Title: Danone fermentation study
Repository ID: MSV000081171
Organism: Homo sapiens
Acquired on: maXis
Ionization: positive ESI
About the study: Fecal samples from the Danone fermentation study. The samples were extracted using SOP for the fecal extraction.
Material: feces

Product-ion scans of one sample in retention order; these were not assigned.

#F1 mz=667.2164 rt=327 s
[233.0784,5] [337.1050,100] [337.2344,3] [338.1084,22]
[339.1095,3] [339.2492,11] [353.1016,9] [355.2169,3]
[373.2272,7]

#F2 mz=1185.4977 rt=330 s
[169.0970,10] [227.1008,5] [257.1237,6] [309.1643,5]
[365.2256,7] [383.2363,4] [503.2855,6] [604.5766,4]
[825.3760,5] [886.3817,5] [945.4290,12] [946.4172,5]
[1005.4282,9] [1006.4421,5] [1065.4597,11] [1125.4762,22]
[1126.4584,5] [1185.4956,100]

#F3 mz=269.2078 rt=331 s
[84.9602,13] [85.0642,8] [105.0355,12] [144.1670,10]
[147.0085,9] [156.0915,11] [157.0203,10] [157.1237,11]
[179.0048,7] [207.1741,7] [213.0497,8] [215.0222,9]
[226.0507,8] [227.1646,6] [241.0749,8] [249.0590,19]
[267.0786,6] [269.2085,100]

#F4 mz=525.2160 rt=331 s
[149.0587,8] [159.0871,5] [228.1349,4] [255.0985,5]
[261.1192,8] [262.1022,4] [305.1025,15] [310.1799,6]
[337.2368,6] [381.1964,5] [408.2030,4] [409.0717,5]
[409.1233,5] [499.5185,4] [522.3578,9] [523.2188,4]
[523.3491,7] [525.2090,100]

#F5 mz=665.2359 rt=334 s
[337.1035,48] [338.1066,11] [351.0698,2] [351.1195,100]
[352.1262,15] [353.1254,2] [663.3255,2]

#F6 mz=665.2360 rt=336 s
[335.1204,2] [337.1044,83] [338.1095,15] [351.1203,100]
[352.1245,26] [353.1309,2]

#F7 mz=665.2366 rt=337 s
[337.0537,3] [337.1054,85] [338.1069,17] [351.1216,100]
[352.1246,23] [663.4301,5]

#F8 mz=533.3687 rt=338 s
[85.0424,3] [89.0588,3] [119.0897,4] [173.1013,3]
[275.2080,4] [293.2026,3] [339.2150,3] [349.1995,4]
[365.1488,3] [387.2066,3] [433.4330,3] [437.0205,3]
[459.2369,3] [485.1195,4] [513.9683,3] [530.3339,3]
[531.3585,11] [533.3664,100]

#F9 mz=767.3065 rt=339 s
[165.0940,6] [177.1094,5] [193.0871,100] [194.0820,11]
[227.1379,5] [329.0208,5] [337.1054,69] [338.1118,14]
[393.1643,18] [394.1787,6] [453.0575,5] [453.1893,75]
[454.1911,17] [455.1875,7] [495.1004,4] [733.5040,4]
[753.4307,4] [765.2936,5]

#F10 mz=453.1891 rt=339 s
[105.0699,6] [118.0403,3] [124.0546,6] [133.0477,3]
[133.0662,7] [149.0594,6] [165.0910,6] [177.0926,5]
[193.0850,100] [194.0918,11] [195.0841,3] [215.0695,4]
[304.1589,3] [393.1698,26] [394.1735,4] [395.1510,4]
[451.0461,5] [453.1905,31]

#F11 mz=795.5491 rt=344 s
[139.0759,3] [167.1046,3] [185.1944,2] [193.0876,3]
[210.1315,3] [311.2744,2] [326.1157,3] [337.1008,4]
[421.2968,3] [427.3242,3] [501.2393,3] [506.7141,2]
[569.3253,3] [650.4178,3] [695.6981,3] [791.5878,3]
[793.4647,3] [795.5484,100]

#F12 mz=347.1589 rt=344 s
[85.0643,9] [135.0844,17] [143.0849,8] [149.0610,10]
[173.0819,7] [175.1507,9] [178.0320,7] [188.0696,10]
[221.1522,6] [235.0344,12] [243.1327,7] [289.1207,9]
[291.0989,27] [301.2246,8] [330.2819,8] [337.1392,11]
[345.1872,15] [347.1569,100]

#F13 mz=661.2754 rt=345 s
[180.1036,8] [253.0758,8] [291.0934,16] [295.2327,8]
[297.0971,9] [337.1047,76] [345.1804,28] [347.1629,100]
[348.1588,29] [349.2331,8] [363.2004,8] [365.1341,12]
[366.1414,7] [370.2021,8] [409.1405,8] [437.2850,8]
[581.2450,7] [649.3158,7]

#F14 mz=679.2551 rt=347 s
[337.1048,100] [337.2011,2] [338.1080,20] [339.1107,3]
[365.1365,78] [366.1379,16] [367.1431,4]

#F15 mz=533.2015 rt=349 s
[105.0336,14] [160.9912,2] [163.0758,17] [164.0790,3]
[179.0026,2] [215.0240,4] [362.1283,100] [363.1314,13]
[364.1335,2] [503.1380,18] [504.1392,5]

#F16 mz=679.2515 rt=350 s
[337.1050,100] [338.1094,16] [339.1138,2] [365.1372,60]
[366.1401,15] [367.1440,3] [676.3945,3]

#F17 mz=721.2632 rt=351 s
[163.0761,25] [164.0799,3] [365.1359,100] [366.1385,22]
[379.1141,60] [380.1192,12] [476.2134,2] [719.4447,2]

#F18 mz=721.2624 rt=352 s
[89.0574,3] [163.0759,19] [164.0792,6] [365.0371,2]
[365.1364,100] [366.1395,24] [367.1414,3] [379.1161,41]
[380.1140,10] [381.1158,3]

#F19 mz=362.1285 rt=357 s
[105.0334,23] [163.0756,100] [164.0791,15] [197.0128,2]
[215.0227,2] [301.1100,3] [362.1277,14]

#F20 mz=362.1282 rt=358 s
[105.0334,21] [163.0755,100] [164.0788,15] [165.0817,2]
[301.1090,4] [362.1289,12]

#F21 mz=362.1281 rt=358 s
[105.0337,23] [163.0756,100] [164.0789,16] [197.0115,2]
[215.0239,3] [301.1103,3] [362.1274,11]

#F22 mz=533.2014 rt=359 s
[105.0336,10] [149.0600,3] [160.9921,3] [163.0759,22]
[179.0043,3] [197.0121,4] [215.0236,3] [301.1089,5]
[362.1284,100] [363.1304,9] [364.1270,3] [399.1118,8]
[503.1378,17] [504.1420,5] [521.1492,3]

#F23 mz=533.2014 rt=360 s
[105.0340,13] [160.9910,2] [163.0756,22] [164.0798,4]
[179.0021,4] [197.0134,6] [215.0227,5] [301.1091,6]
[362.1286,100] [363.1321,10] [364.1223,3] [381.1025,3]
[399.1125,10] [400.1146,3] [503.1373,21] [504.1418,7]
[521.1477,5]

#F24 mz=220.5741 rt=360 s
[105.0331,100] [106.0393,10] [133.1003,5] [150.9819,7]
[151.9848,5] [160.9863,7] [163.0767,56] [168.9949,8]
[179.0030,17] [196.9804,9] [197.0131,29] [207.7959,6]
[209.0660,33] [209.1311,5] [212.9881,5] [215.0241,42]
[218.0688,17] [219.0714,5]

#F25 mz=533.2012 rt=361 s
[105.0335,9] [163.0755,19] [179.0009,3] [197.0130,4]
[215.0234,5] [301.1111,5] [362.1289,100] [363.1324,11]
[381.1017,2] [399.1119,7] [503.1381,14] [504.1416,4]
[521.1484,5]

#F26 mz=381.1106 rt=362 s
[98.9848,6] [109.0993,9] [110.0557,9] [125.1336,9]
[133.0819,9] [137.1320,9] [141.0692,5] [199.1456,7]
[218.0154,6] [253.1949,10] [263.1679,7] [264.2712,7]
[301.2932,6] [310.0560,7] [356.2221,12] [361.2344,6]
[379.1927,7] [381.1127,100]

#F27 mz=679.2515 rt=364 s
[89.0603,4] [121.0634,2] [133.0865,5] [177.1126,3]
[337.1046,32] [338.1064,8] [365.1363,100] [366.1391,22]
[367.1420,3]

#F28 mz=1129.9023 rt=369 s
[149.1338,4] [163.1494,4] [177.1641,4] [195.1380,6]
[209.1555,3] [249.1858,5] [263.2010,3] [323.2751,5]
[341.2847,11] [342.2895,2] [359.2954,100] [360.2986,25]
[361.3004,3] [735.5944,7] [736.5993,4] [753.6033,32]
[754.6070,18] [755.6125,4]

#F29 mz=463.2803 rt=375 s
[85.1016,10] [87.0431,4] [89.0612,9] [121.0657,14]
[124.0832,6] [133.0835,8] [155.0667,3] [177.1055,4]
[177.2087,4] [247.2034,3] [259.2443,4] [291.2281,5]
[311.2128,4] [435.2178,5] [437.2066,3] [461.2823,4]
[461.3220,4] [463.2805,100]

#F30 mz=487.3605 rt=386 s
[89.0617,2] [99.1178,1] [133.0829,2] [141.0838,1]
[151.0801,1] [183.2113,1] [232.1263,2] [339.8021,1]
[363.1201,1] [374.2216,1] [384.7453,1] [395.2197,1]
[409.2021,1] [485.1562,3] [485.2903,1] [485.3511,12]
[485.7939,1] [487.3609,100]
